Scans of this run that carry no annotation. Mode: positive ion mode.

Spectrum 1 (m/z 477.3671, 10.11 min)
256.251 100
425.275 41
182.882 38
246.053 38
190.015 36
224.065 36
216.915 32
228.222 32
359.251 32
374.158 32
312.324 31
280.261 31
134.005 30
311.288 29
273.188 28
422.218 28
213.012 27
424.263 26
186.872 26
255.087 26
169.979 25
421.222 25

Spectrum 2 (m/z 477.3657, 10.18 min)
256.255 100
342.775 31
284.290 31
134.988 28
284.813 28
228.221 27
277.132 24
168.007 23
85.079 22
254.294 22
180.898 21
271.109 21
166.082 21
84.060 20
272.961 20
462.429 20
77.047 20
228.253 20
103.991 19
138.893 19
429.278 19
177.037 18

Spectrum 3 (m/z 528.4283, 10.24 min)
528.428 100
142.927 35
272.094 15
323.205 15
254.275 14
135.097 13
271.111 13
526.614 13
256.158 13
158.893 12
287.273 12
250.236 11
522.703 11
81.050 11
201.152 11
481.521 11
331.387 11
466.241 11
134.105 10
233.063 10
482.524 10
336.338 10

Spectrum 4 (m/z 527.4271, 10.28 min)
527.427 100
142.925 10
480.507 4
226.210 2
525.386 2
462.246 2
524.597 2
525.626 2
446.933 2
283.322 2
399.384 2
509.360 2
133.074 2
495.671 2
512.978 2
80.931 2
226.252 2
395.401 2
89.042 2
378.988 2
87.968 2
103.989 2

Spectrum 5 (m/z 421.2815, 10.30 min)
251.074 100
252.078 20
149.009 16
308.147 15
350.196 9
309.152 9
291.144 4
238.063 4
224.068 3
250.914 3
250.999 3
421.280 3
154.827 3
293.140 3
322.162 3
151.013 2
150.017 2
222.088 2
223.079 2
292.133 2
263.126 2
151.085 2

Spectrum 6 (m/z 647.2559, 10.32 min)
164.907 100
232.900 53
142.925 41
264.836 16
580.255 10
451.242 10
197.177 10
90.960 9
360.191 9
160.937 9
164.942 9
337.104 9
165.909 9
198.856 9
296.235 8
333.200 8
413.329 8
309.153 8
533.398 8
182.914 8
214.146 8
135.100 8

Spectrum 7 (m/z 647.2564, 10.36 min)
164.908 100
232.899 63
142.925 45
234.895 18
231.136 15
279.968 14
101.046 14
264.859 14
100.930 13
150.070 13
150.121 12
87.021 12
158.918 12
163.004 12
228.070 12
593.356 12
160.939 11
232.931 11
144.922 11
262.838 11
134.986 11
269.229 11

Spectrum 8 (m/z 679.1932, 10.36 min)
142.924 100
313.272 24
264.838 17
511.155 14
151.124 14
204.058 14
371.210 13
242.842 12
246.074 12
465.239 12
495.182 12
213.064 12
310.845 12
160.942 11
276.136 11
526.317 11
198.107 11
245.937 10
262.261 10
608.403 10
281.240 10
337.105 10

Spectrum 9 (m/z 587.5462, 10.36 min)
587.542 100
216.918 24
585.446 24
441.295 20
104.093 19
158.903 17
321.196 16
331.181 16
477.190 15
311.140 15
184.067 14
180.879 14
311.266 14
393.201 14
165.064 13
315.147 13
383.283 13
170.015 12
369.832 12
518.308 12
307.113 12
529.327 12

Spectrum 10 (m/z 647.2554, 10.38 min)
232.898 100
142.926 82
164.907 61
166.907 24
181.152 20
119.069 18
350.875 17
237.105 16
492.537 15
231.095 15
552.294 15
166.079 15
215.153 15
184.920 14
426.235 14
87.956 14
226.940 14
228.896 14
391.210 14
232.065 13
353.113 13
337.273 13

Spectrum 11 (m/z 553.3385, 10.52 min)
497.276 100
498.279 75
550.627 74
551.626 37
441.214 28
499.283 26
95.079 25
551.667 25
442.217 25
142.924 21
197.065 20
169.075 16
465.228 16
141.146 14
346.147 14
163.103 13
240.268 13
270.307 13
282.270 13
284.252 13
328.200 13
90.048 12

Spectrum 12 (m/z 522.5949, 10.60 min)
522.592 100
480.516 15
520.422 10
519.348 8
270.311 8
198.214 7
228.223 7
184.804 7
190.888 7
380.340 6
270.281 6
520.596 6
226.245 6
493.561 6
79.037 6
381.224 6
90.956 6
226.940 5
255.278 5
134.998 5
435.221 5
250.259 5

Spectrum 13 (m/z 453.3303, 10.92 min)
187.024 100
453.326 22
228.218 18
188.029 14
200.186 12
256.254 10
205.032 8
413.259 8
82.925 8
163.136 7
121.088 7
80.927 7
81.049 7
196.084 7
242.842 7
418.514 7
76.973 6
102.071 6
179.132 6
137.082 6
182.887 6
130.113 6

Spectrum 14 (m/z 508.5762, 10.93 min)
508.579 100
256.255 15
142.928 15
506.541 14
285.299 13
449.284 11
228.227 11
492.547 11
184.148 10
176.060 10
229.953 10
257.250 10
339.031 10
398.137 10
437.226 10
121.082 10
270.242 10
184.878 9
321.917 9
506.471 9
286.301 9
90.960 9

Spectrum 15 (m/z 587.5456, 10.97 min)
587.548 100
158.971 14
233.221 13
216.915 13
585.441 12
123.065 12
184.066 11
440.988 11
310.264 11
367.359 11
162.984 11
326.103 11
385.279 11
313.878 11
449.225 11
401.033 10
570.512 10
198.855 10
345.219 10
299.181 10
331.210 10
436.403 10

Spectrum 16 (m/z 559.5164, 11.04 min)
559.512 100
294.308 20
158.948 17
226.940 15
309.267 15
123.103 13
330.198 13
326.297 13
328.157 13
162.979 12
90.962 12
104.987 12
251.159 12
306.863 12
542.501 12
521.513 11
216.912 11
368.134 11
184.977 11
189.006 11
285.168 10
242.740 10

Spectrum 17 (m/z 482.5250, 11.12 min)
480.511 100
256.257 30
482.525 25
147.002 17
244.928 17
243.276 16
182.141 15
337.092 15
254.271 15
213.111 15
211.098 14
480.441 14
134.990 14
184.880 14
339.287 13
163.983 13
197.051 13
299.053 13
336.079 13
296.316 13
128.051 12
175.131 12

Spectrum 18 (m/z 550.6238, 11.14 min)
550.624 100
213.915 24
548.455 19
266.973 18
270.304 17
495.554 17
268.815 16
95.071 16
142.842 16
294.266 15
192.970 15
298.325 15
321.118 15
107.953 15
262.241 15
104.905 14
176.056 14
233.035 14
250.189 14
81.050 14
271.262 14
481.193 14

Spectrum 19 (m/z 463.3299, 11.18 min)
251.074 100
351.201 30
252.079 20
350.195 18
239.073 13
463.329 8
352.208 7
294.128 6
158.951 4
364.207 4
322.163 3
224.084 3
240.082 3
321.166 3
335.175 3
305.147 2
273.116 2
120.855 2
363.206 2
87.958 2
125.105 2
264.082 2

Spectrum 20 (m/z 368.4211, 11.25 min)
368.421 100
168.033 5
244.263 5
162.039 4
176.025 4
137.078 4
158.964 4
175.018 4
176.055 4
271.158 4
95.069 4
255.123 4
140.147 4
141.083 4
212.030 3
87.964 3
271.102 3
324.319 3
93.048 3
205.043 3
262.991 3
237.093 3

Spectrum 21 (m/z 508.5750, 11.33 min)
264.261 100
508.577 62
236.227 40
282.276 36
252.257 24
250.244 23
265.266 23
506.343 17
286.314 17
216.906 16
254.244 14
142.926 12
189.153 12
228.100 12
450.241 12
492.551 12
259.865 12
373.373 12
371.155 11
474.445 11
254.275 11
362.188 11

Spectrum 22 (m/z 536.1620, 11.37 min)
299.054 100
300.058 36
262.246 35
263.247 35
518.485 32
344.970 30
250.240 28
149.029 28
280.258 26
239.085 26
299.292 24
417.024 23
281.040 22
167.040 21
236.230 20
223.053 19
134.989 18
416.035 18
264.260 18
359.016 17
415.032 17
519.496 16

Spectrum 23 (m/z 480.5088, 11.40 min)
480.510 100
100.056 17
254.280 17
270.304 17
216.909 16
255.061 15
268.293 15
189.008 15
103.991 15
256.256 14
160.027 14
312.308 13
247.235 13
283.310 13
90.959 12
176.054 12
95.065 12
200.228 12
284.287 12
478.745 12
282.309 11
337.096 11

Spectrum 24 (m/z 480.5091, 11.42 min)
480.513 100
256.256 29
462.503 19
298.302 16
107.949 15
177.994 14
162.037 13
254.265 13
391.661 13
296.288 12
102.073 12
176.054 12
228.223 11
243.278 10
445.251 10
242.941 10
300.058 10
258.268 10
100.059 10
139.110 10
175.026 10
200.189 10

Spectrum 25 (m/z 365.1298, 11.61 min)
226.945 100
90.958 96
103.991 85
223.089 84
321.246 82
363.174 82
172.019 78
258.166 78
133.050 67
277.088 65
219.087 63
240.132 63
96.064 62
162.036 62
296.155 57
279.143 55
362.237 55
260.061 50
324.192 50
193.072 49
213.000 49
233.020 49

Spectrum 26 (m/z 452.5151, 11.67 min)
452.516 100
134.988 21
450.236 21
90.960 16
219.090 16
267.071 15
87.956 15
124.920 14
450.465 14
82.930 14
96.086 14
146.997 14
368.000 13
226.251 13
162.036 13
283.261 12
383.086 12
222.870 12
125.083 11
216.913 11
450.418 11
161.119 11

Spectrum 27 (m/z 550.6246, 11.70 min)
550.628 100
270.235 57
242.842 19
218.907 15
255.071 14
197.129 13
337.097 13
287.038 13
216.916 13
147.995 12
208.880 12
548.471 12
379.220 12
182.146 12
176.052 11
298.268 11
262.251 11
195.962 11
106.073 11
515.560 11
288.947 11
452.344 11

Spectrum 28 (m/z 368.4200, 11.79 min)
368.420 100
107.072 11
213.115 9
95.065 8
148.111 8
81.058 8
271.161 7
131.072 7
121.083 7
270.124 7
159.872 7
109.084 6
324.316 6
324.346 6
273.247 6
244.129 6
182.105 6
230.128 6
101.116 5
159.106 5
174.117 5
184.880 5

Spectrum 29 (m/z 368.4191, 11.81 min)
368.421 100
216.177 13
147.103 10
148.106 10
189.161 9
97.086 9
275.070 9
344.949 9
117.055 8
217.178 8
161.120 7
135.116 7
296.289 7
259.228 7
262.258 7
175.099 7
119.071 7
135.098 7
310.057 7
105.050 7
156.056 7
292.077 7

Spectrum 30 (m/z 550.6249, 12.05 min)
550.621 100
264.257 30
295.888 17
218.906 15
285.967 14
180.072 13
135.099 13
453.896 13
254.265 13
282.268 13
279.276 13
339.115 13
481.263 13
483.044 13
169.039 13
226.939 13
174.033 12
175.123 12
411.971 12
120.062 12
133.077 12
210.042 12

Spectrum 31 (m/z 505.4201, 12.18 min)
256.251 100
449.237 98
162.993 75
176.053 65
284.287 61
146.996 58
285.296 55
502.465 52
104.987 49
109.084 48
212.998 48
254.082 47
232.966 46
125.081 45
438.196 44
158.948 42
185.155 42
351.084 42
103.987 40
148.000 40
135.097 39
315.091 39

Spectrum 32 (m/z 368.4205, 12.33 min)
368.421 100
162.040 16
146.052 12
325.372 11
284.109 11
176.060 10
186.877 10
105.053 10
184.040 10
324.325 10
212.120 9
104.989 9
213.103 9
134.984 9
114.097 8
311.983 8
351.196 8
160.026 8
265.139 8
147.007 7
87.958 7
100.890 7

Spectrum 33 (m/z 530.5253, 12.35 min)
158.951 100
530.522 65
178.008 49
226.946 48
181.133 48
465.036 45
326.912 43
199.158 43
227.200 40
439.429 38
257.984 37
281.231 37
345.146 37
332.018 35
424.186 35
176.053 34
257.222 34
393.163 34
233.063 33
263.949 33
466.246 32
528.560 32

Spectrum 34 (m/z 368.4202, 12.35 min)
368.421 100
297.358 10
176.048 10
128.939 9
218.914 9
225.123 8
213.100 8
326.334 8
199.175 8
324.204 7
103.995 7
223.090 7
352.154 7
241.002 7
325.321 7
366.404 6
322.688 6
162.039 6
324.327 6
324.358 6
350.213 6
197.085 4

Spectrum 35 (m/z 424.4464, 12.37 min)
424.446 100
200.192 23
228.230 15
218.911 11
162.982 8
121.091 8
245.015 8
283.167 8
190.122 7
180.978 7
124.983 7
221.140 7
256.255 7
103.991 7
172.150 7
185.873 6
385.217 6
155.000 6
270.271 6
184.877 6
148.998 5
162.036 5

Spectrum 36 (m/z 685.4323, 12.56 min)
685.429 100
560.496 31
216.914 20
666.457 19
226.938 15
254.046 14
563.415 12
486.826 12
310.285 12
146.080 11
381.289 11
559.478 11
553.330 11
537.767 10
119.960 10
133.071 10
253.866 10
327.246 10
449.238 10
552.372 10
683.557 10
299.039 10

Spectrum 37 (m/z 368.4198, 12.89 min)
368.420 100
176.062 12
162.042 12
254.151 12
160.093 11
324.322 11
184.873 11
253.913 10
107.950 10
284.282 9
267.074 9
213.965 8
237.156 8
230.141 8
281.130 8
90.956 8
202.966 7
270.088 7
184.963 7
213.099 7
120.001 7
366.183 7

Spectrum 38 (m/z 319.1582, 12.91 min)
319.159 100
213.101 38
183.934 19
242.068 18
237.108 18
278.141 17
195.061 17
237.757 17
214.094 16
236.091 15
258.119 15
81.050 15
302.128 14
218.105 13
198.077 13
253.065 12
263.987 11
143.056 11
236.053 11
196.064 11
303.141 10
238.099 10

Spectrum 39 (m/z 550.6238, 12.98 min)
550.626 100
90.955 20
176.050 18
226.938 17
278.274 16
103.991 16
121.087 13
278.321 13
296.344 12
212.148 12
105.048 11
494.550 11
298.345 11
218.908 10
287.853 10
161.005 10
280.291 10
231.197 10
226.206 10
233.069 10
81.048 10
189.156 9

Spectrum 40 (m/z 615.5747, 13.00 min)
615.577 100
158.948 40
216.909 37
307.255 27
476.274 20
255.980 19
159.104 18
122.064 17
132.968 17
449.237 17
109.082 17
351.710 17
308.258 15
291.966 15
90.956 15
176.050 15
218.908 15
354.152 15
144.126 14
269.237 14
608.894 14
299.260 14

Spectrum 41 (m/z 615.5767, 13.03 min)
615.578 100
216.910 44
327.224 20
449.237 19
226.944 18
190.004 13
225.767 13
267.126 13
161.007 13
158.952 12
349.004 12
212.099 12
250.050 12
47.929 12
592.363 11
80.929 11
298.270 11
446.011 11
478.993 11
274.878 11
190.926 10
162.981 10

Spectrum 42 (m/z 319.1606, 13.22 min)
319.159 100
213.105 46
278.136 39
238.100 23
236.094 19
212.084 15
279.135 15
202.887 13
237.102 13
263.077 13
261.115 13
199.105 12
107.040 12
122.073 12
197.076 12
239.099 12
279.220 11
172.077 11
300.117 11
148.082 11
214.107 11
182.130 11

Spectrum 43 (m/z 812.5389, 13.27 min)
184.062 100
207.988 35
605.563 13
812.541 11
628.540 10
226.944 10
146.968 9
626.584 8
124.987 8
606.552 8
549.302 7
120.948 7
339.027 7
605.615 7
208.990 7
611.234 6
263.234 6
756.554 6
654.340 6
702.865 6
138.085 6
682.508 6

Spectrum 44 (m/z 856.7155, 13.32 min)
184.062 100
226.938 27
856.705 26
184.091 22
177.102 20
208.992 18
404.896 15
185.060 14
279.892 14
699.833 14
790.518 14
499.145 13
448.050 13
853.549 13
421.271 13
283.020 12
710.443 12
751.523 12
813.503 12
596.765 12
282.275 11
352.284 11

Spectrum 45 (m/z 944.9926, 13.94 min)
944.999 100
172.980 56
599.668 52
768.887 52
154.063 51
134.984 49
355.077 47
790.233 47
405.997 38
579.636 38
632.612 37
715.874 37
897.449 37
502.829 37
743.778 37
780.856 37
815.149 37
887.022 35
622.647 33
659.767 33
667.002 33
742.602 32

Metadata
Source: Homo sapiens
Mass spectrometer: maXis
Preparation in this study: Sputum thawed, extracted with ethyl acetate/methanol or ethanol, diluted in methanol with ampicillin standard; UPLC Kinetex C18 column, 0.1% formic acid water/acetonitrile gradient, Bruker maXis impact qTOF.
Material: sputum
Method: C18 reversed-phase, positive ESI, maXis qTOF
Data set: Cross Sectional CF Sputum Samples
